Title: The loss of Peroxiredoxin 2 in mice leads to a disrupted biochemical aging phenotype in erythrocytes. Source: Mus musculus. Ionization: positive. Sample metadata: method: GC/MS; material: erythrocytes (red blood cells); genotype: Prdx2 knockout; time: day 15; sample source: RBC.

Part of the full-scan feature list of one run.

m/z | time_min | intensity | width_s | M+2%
204.1 | 12.36 | 3.8e5 | 1 | -
92.1 | 12.42 | 3.4e6 | 1 | 2
91.1 | 12.42 | 2.6e6 | 1 | -
302.3 | 12.42 | 6.9e5 | 1 | 3
57.1 | 12.42 | 4.5e5 | 1 | -
133.1 | 12.42 | 3.9e5 | 1 | -
55.1 | 12.42 | 3.2e5 | 1 | -
104.1 | 12.42 | 2.8e5 | 1 | -
105.0 | 12.42 | 2.7e5 | 1 | -
73.1 | 12.52 | 5.0e5 | 3 | -
75.1 | 12.60 | 4.0e5 | 2 | -
133.1 | 13.07 | 3.7e5 | 1 | -
92.1 | 13.07 | 4.3e6 | 1 | 1
91.1 | 13.07 | 2.5e6 | 1 | -
330.4 | 13.07 | 5.0e5 | 1 | -
57.1 | 13.07 | 4.7e5 | 1 | -
104.1 | 13.07 | 2.9e5 | 1 | -
55.2 | 13.07 | 2.8e5 | 1 | -
71.1 | 13.07 | 2.7e5 | 1 | -
146.9 | 13.27 | 2.8e5 | 3 | -
72.7 | 13.47 | 3.6e5 | 2 | -
72.6 | 13.58 | 2.8e5 | 1 | -
72.6 | 13.64 | 3.6e5 | 3 | -
206.4 | 13.93 | 3.2e5 | 2 | -
72.4 | 13.99 | 2.7e5 | 1 | -
206.4 | 14.14 | 2.6e5 | 2 | -
206.3 | 14.28 | 3.1e5 | 2 | -
72.5 | 14.35 | 3.5e5 | 2 | -
206.3 | 14.38 | 3.7e5 | 2 | -
72.4 | 14.50 | 2.9e5 | 4 | -
280.6 | 14.57 | 4.0e5 | 1 | -
133.1 | 14.66 | 4.3e5 | 2 | -
333.4 | 14.72 | 1.9e6 | 1 | 6
359.4 | 14.72 | 1.4e6 | 1 | -
139.2 | 14.72 | 5.2e5 | 2 | -
449.4 | 14.72 | 3.4e5 | 2 | 13
464.4 | 14.72 | 3.3e5 | 1 | 10
374.4 | 14.72 | 1.5e6 | 1 | 5
373.4 | 14.72 | 1.1e6 | 1 | -
151.2 | 14.72 | 1.0e6 | 2 | -
76.1 | 14.72 | 9.9e5 | 2 | -
261.3 | 14.72 | 7.6e5 | 2 | 8
150.2 | 14.72 | 7.1e5 | 2 | -
332.4 | 14.72 | 6.7e5 | 2 | -
124.2 | 14.72 | 6.7e5 | 2 | -
166.2 | 14.72 | 5.4e5 | 2 | -
152.2 | 14.72 | 5.2e5 | 2 | -
221.2 | 14.72 | 5.1e5 | 2 | -
358.4 | 14.72 | 4.6e5 | 2 | -
153.2 | 14.72 | 4.2e5 | 2 | -
112.2 | 14.72 | 4.0e5 | 2 | -
372.3 | 14.72 | 3.2e5 | 1 | -
98.2 | 14.72 | 3.1e5 | 2 | -
138.1 | 14.72 | 3.1e5 | 2 | -
86.2 | 14.72 | 2.7e5 | 2 | -
343.3 | 14.72 | 2.7e5 | 2 | -
165.2 | 14.72 | 7.5e5 | 2 | -
126.2 | 14.72 | 6.1e5 | 2 | -
113.1 | 14.72 | 5.9e5 | 2 | -
164.3 | 14.72 | 5.3e5 | 2 | -
218.3 | 14.72 | 4.9e5 | 2 | -
260.3 | 14.72 | 4.8e5 | 2 | -
167.2 | 14.72 | 3.9e5 | 2 | -
99.1 | 14.72 | 3.7e5 | 2 | -
178.2 | 14.72 | 2.8e5 | 2 | -
128.1 | 14.73 | 1.4e6 | 2 | -
94.1 | 14.73 | 1.2e6 | 2 | -
246.4 | 14.73 | 8.1e5 | 3 | -
326.6 | 14.73 | 7.8e5 | 2 | -
137.2 | 14.73 | 7.5e5 | 2 | -
104.2 | 14.73 | 5.7e5 | 2 | -
340.4 | 14.73 | 4.7e5 | 2 | -
220.3 | 14.73 | 4.1e5 | 2 | -
78.1 | 14.73 | 3.6e5 | 2 | -
234.3 | 14.73 | 3.2e5 | 2 | -
54.3 | 14.73 | 2.9e5 | 2 | -
73.0 | 14.73 | 1.4e7 | 2 | -
329.4 | 14.73 | 1.1e7 | 1 | 4
368.4 | 14.73 | 8.0e6 | 1 | 6
75.0 | 14.73 | 7.8e6 | 1 | -
95.1 | 14.73 | 7.0e6 | 1 | 23
121.1 | 14.73 | 6.2e6 | 1 | -
119.1 | 14.73 | 6.0e6 | 1 | -
57.1 | 14.73 | 5.8e6 | 1 | 8
107.1 | 14.73 | 5.3e6 | 1 | -
55.1 | 14.73 | 5.2e6 | 1 | -
69.1 | 14.73 | 5.2e6 | 1 | -
145.1 | 14.73 | 5.1e6 | 1 | -
353.3 | 14.73 | 5.0e6 | 1 | 9
81.1 | 14.73 | 4.6e6 | 1 | -
71.1 | 14.73 | 4.4e6 | 1 | -
131.1 | 14.73 | 4.3e6 | 2 | -
105.1 | 14.73 | 4.2e6 | 1 | -
147.2 | 14.73 | 3.9e6 | 1 | -
133.1 | 14.73 | 3.9e6 | 1 | -
93.1 | 14.73 | 3.8e6 | 1 | -
91.1 | 14.73 | 3.8e6 | 1 | -
109.1 | 14.73 | 3.7e6 | 1 | -
120.1 | 14.73 | 3.7e6 | 1 | -
130.2 | 14.73 | 3.7e6 | 1 | -
159.1 | 14.73 | 3.6e6 | 1 | -
67.1 | 14.73 | 3.2e6 | 1 | -
328.4 | 14.73 | 3.1e6 | 1 | -
143.1 | 14.73 | 2.9e6 | 1 | -
247.3 | 14.73 | 2.9e6 | 1 | 7
213.2 | 14.73 | 2.9e6 | 1 | -
79.1 | 14.73 | 2.9e6 | 1 | -
135.1 | 14.73 | 2.7e6 | 1 | -
255.3 | 14.73 | 2.7e6 | 1 | 10
161.2 | 14.73 | 2.5e6 | 1 | -
117.1 | 14.73 | 2.5e6 | 1 | -
160.2 | 14.73 | 2.3e6 | 1 | -
83.1 | 14.73 | 2.3e6 | 1 | -
458.5 | 14.73 | 2.1e6 | 1 | 12
163.2 | 14.73 | 1.9e6 | 2 | -
123.2 | 14.73 | 1.9e6 | 2 | -
74.1 | 14.73 | 1.8e6 | 1 | -
149.2 | 14.73 | 1.8e6 | 2 | -
146.2 | 14.73 | 1.8e6 | 1 | -
132.1 | 14.73 | 1.7e6 | 2 | -
106.1 | 14.73 | 1.6e6 | 1 | -
173.2 | 14.73 | 1.6e6 | 1 | -
118.2 | 14.73 | 1.5e6 | 2 | -
108.1 | 14.73 | 1.5e6 | 1 | -
111.1 | 14.73 | 1.4e6 | 2 | -
157.2 | 14.73 | 1.4e6 | 1 | -
144.2 | 14.73 | 1.3e6 | 1 | -
134.2 | 14.73 | 1.3e6 | 2 | -
217.2 | 14.73 | 1.3e6 | 1 | -
275.3 | 14.73 | 1.3e6 | 2 | -
158.2 | 14.73 | 1.3e6 | 1 | -
203.3 | 14.73 | 1.3e6 | 1 | -
327.4 | 14.73 | 1.2e6 | 1 | -
94.1 | 14.73 | 1.2e6 | 3 | -
175.2 | 14.73 | 1.2e6 | 1 | -
77.1 | 14.73 | 1.2e6 | 1 | -
122.2 | 14.73 | 1.2e6 | 2 | -
219.2 | 14.73 | 1.1e6 | 2 | -
201.2 | 14.73 | 1.1e6 | 1 | -
199.2 | 14.73 | 1.1e6 | 1 | -
367.4 | 14.73 | 1.1e6 | 1 | -
215.2 | 14.73 | 1.1e6 | 1 | -
148.2 | 14.73 | 1.1e6 | 2 | -
177.2 | 14.73 | 1.1e6 | 2 | -
443.4 | 14.73 | 1.1e6 | 1 | 20
70.2 | 14.73 | 1.0e6 | 1 | -
92.1 | 14.73 | 1.0e6 | 1 | -
193.2 | 14.73 | 1.0e6 | 2 | -
189.2 | 14.73 | 1.0e6 | 1 | -
326.0 | 14.73 | 9.8e5 | 1 | -
125.2 | 14.73 | 9.6e5 | 2 | -
56.2 | 14.73 | 9.5e5 | 2 | -
185.2 | 14.73 | 9.5e5 | 1 | -
162.2 | 14.73 | 9.2e5 | 1 | -
171.2 | 14.73 | 9.2e5 | 1 | -
115.1 | 14.73 | 9.0e5 | 1 | -
233.3 | 14.73 | 8.6e5 | 2 | -
142.2 | 14.73 | 8.5e5 | 1 | -
127.2 | 14.73 | 8.5e5 | 2 | -
245.2 | 14.73 | 8.4e5 | 1 | -
72.0 | 14.73 | 8.4e5 | 2 | -
191.2 | 14.73 | 8.3e5 | 2 | -
116.1 | 14.73 | 8.3e5 | 1 | -
85.1 | 14.73 | 8.1e5 | 1 | -
187.2 | 14.73 | 8.1e5 | 1 | -
206.3 | 14.73 | 8.0e5 | 2 | -
259.3 | 14.73 | 7.9e5 | 1 | -
174.2 | 14.73 | 7.9e5 | 1 | -
205.3 | 14.73 | 7.8e5 | 2 | -
80.2 | 14.73 | 7.6e5 | 1 | -
327.0 | 14.73 | 7.1e5 | 2 | -
197.2 | 14.73 | 6.9e5 | 1 | -
325.1 | 14.73 | 6.8e5 | 1 | -
274.3 | 14.73 | 6.8e5 | 2 | -
82.2 | 14.73 | 6.7e5 | 2 | -
246.2 | 14.73 | 6.5e5 | 2 | -
136.2 | 14.73 | 6.4e5 | 2 | -
301.4 | 14.73 | 6.3e5 | 1 | -
341.1 | 14.73 | 6.3e5 | 12 | -
227.2 | 14.73 | 6.3e5 | 1 | -
273.3 | 14.73 | 6.2e5 | 1 | -
179.2 | 14.73 | 6.1e5 | 2 | -
228.3 | 14.73 | 6.0e5 | 1 | -
68.1 | 14.73 | 6.0e5 | 1 | -
172.2 | 14.73 | 6.0e5 | 1 | -
101.1 | 14.73 | 5.9e5 | 1 | -
200.3 | 14.73 | 5.9e5 | 1 | -
366.5 | 14.73 | 5.6e5 | 1 | -
169.2 | 14.73 | 5.6e5 | 1 | -
209.1 | 14.73 | 5.6e5 | 3 | -
103.1 | 14.73 | 5.5e5 | 2 | -
156.2 | 14.73 | 5.4e5 | 1 | -
457.5 | 14.73 | 5.3e5 | 1 | -
141.2 | 14.73 | 4.9e5 | 1 | -
181.2 | 14.73 | 4.9e5 | 1 | -
204.3 | 14.73 | 4.8e5 | 2 | -
351.9 | 14.73 | 4.8e5 | 1 | -
229.3 | 14.73 | 4.7e5 | 1 | -
196.2 | 14.73 | 4.7e5 | 1 | -
202.3 | 14.73 | 4.5e5 | 2 | -
186.2 | 14.73 | 4.4e5 | 1 | -
254.2 | 14.73 | 4.1e5 | 2 | -
195.2 | 14.73 | 4.1e5 | 1 | -
53.1 | 14.73 | 4.0e5 | 1 | -
212.2 | 14.73 | 4.0e5 | 2 | -
176.2 | 14.73 | 3.9e5 | 2 | -
216.3 | 14.73 | 3.8e5 | 1 | -
188.3 | 14.73 | 3.8e5 | 2 | -
183.2 | 14.73 | 3.7e5 | 1 | -
198.3 | 14.73 | 3.6e5 | 1 | -
194.2 | 14.73 | 3.6e5 | 2 | -
241.4 | 14.73 | 3.5e5 | 1 | -
190.3 | 14.73 | 3.5e5 | 2 | -
90.1 | 14.73 | 3.4e5 | 1 | -
182.3 | 14.73 | 3.3e5 | 1 | -
61.1 | 14.73 | 3.3e5 | 1 | -
231.3 | 14.73 | 3.3e5 | 1 | -
211.3 | 14.73 | 3.3e5 | 2 | -
184.2 | 14.73 | 3.0e5 | 1 | -
342.1 | 14.73 | 3.0e5 | 4 | -
253.1 | 14.73 | 2.9e5 | 2 | -
267.1 | 14.73 | 2.9e5 | 3 | -
311.4 | 14.73 | 2.9e5 | 1 | -
170.2 | 14.73 | 2.8e5 | 1 | -
313.3 | 14.73 | 2.7e5 | 1 | -
192.3 | 14.73 | 2.7e5 | 3 | -
129.1 | 14.74 | 1.8e7 | 2 | -
155.2 | 14.74 | 7.2e5 | 2 | -
89.1 | 14.74 | 4.5e5 | 1 | -
170.5 | 14.74 | 2.6e5 | 2 | -
72.4 | 14.88 | 3.9e5 | 5 | -
206.5 | 15.00 | 7.9e5 | 2 | -
206.0 | 15.08 | 3.0e5 | 3 | -
280.5 | 15.16 | 3.2e5 | 3 | -
73.1 | 15.20 | 1.5e6 | 2 | -
146.7 | 15.31 | 3.9e5 | 2 | -
206.1 | 15.31 | 3.7e5 | 4 | -
206.4 | 15.35 | 7.2e5 | 2 | -
72.3 | 15.38 | 3.0e5 | 4 | -
340.6 | 15.47 | 2.8e5 | 3 | -
72.4 | 15.58 | 2.8e5 | 2 | -
206.2 | 15.63 | 5.0e5 | 7 | -
72.4 | 15.65 | 4.3e5 | 3 | -
95.8 | 15.80 | 2.7e5 | 4 | -
72.4 | 15.85 | 3.0e5 | 2 | -
221.1 | 15.89 | 2.6e5 | 4 | -
206.2 | 15.94 | 4.6e5 | 2 | -
280.6 | 16.04 | 2.8e5 | 2 | -
325.0 | 16.09 | 2.6e5 | 19 | -
146.7 | 16.12 | 3.3e5 | 2 | -
206.4 | 16.15 | 4.6e5 | 3 | -
72.4 | 16.21 | 2.8e5 | 3 | -
340.5 | 16.23 | 3.4e5 | 2 | -
206.2 | 16.28 | 3.1e5 | 4 | -
429.1 | 16.28 | 2.7e5 | 15 | -
340.6 | 16.32 | 2.6e5 | 2 | -
311.3 | 16.40 | 1.1e6 | 2 | 10
72.5 | 16.41 | 6.3e5 | 2 | -
355.1 | 16.41 | 2.7e5 | 8 | -
280.6 | 16.46 | 3.1e5 | 2 | -
96.0 | 16.48 | 3.0e5 | 3 | -
206.4 | 16.52 | 5.4e5 | 2 | -
280.8 | 16.61 | 6.8e5 | 2 | -
280.4 | 16.63 | 2.6e5 | 6 | -
72.6 | 16.72 | 7.3e5 | 2 | -
133.1 | 16.72 | 2.7e5 | 11 | -
267.1 | 16.83 | 2.7e5 | 5 | -
206.3 | 16.85 | 4.6e5 | 3 | -
72.4 | 16.95 | 4.0e5 | 1 | -
206.3 | 16.98 | 3.5e5 | 3 | -
206.5 | 17.09 | 5.7e5 | 2 | -
72.3 | 17.29 | 3.3e5 | 2 | -
206.4 | 17.42 | 4.0e5 | 6 | -
206.0 | 17.60 | 3.1e5 | 3 | -
206.5 | 17.61 | 6.1e5 | 2 | -
205.7 | 17.75 | 2.7e5 | 3 | -
206.4 | 17.81 | 7.7e5 | 2 | -
206.5 | 17.91 | 5.5e5 | 2 | -
340.7 | 17.96 | 2.6e5 | 1 | -
205.8 | 17.98 | 2.9e5 | 2 | -
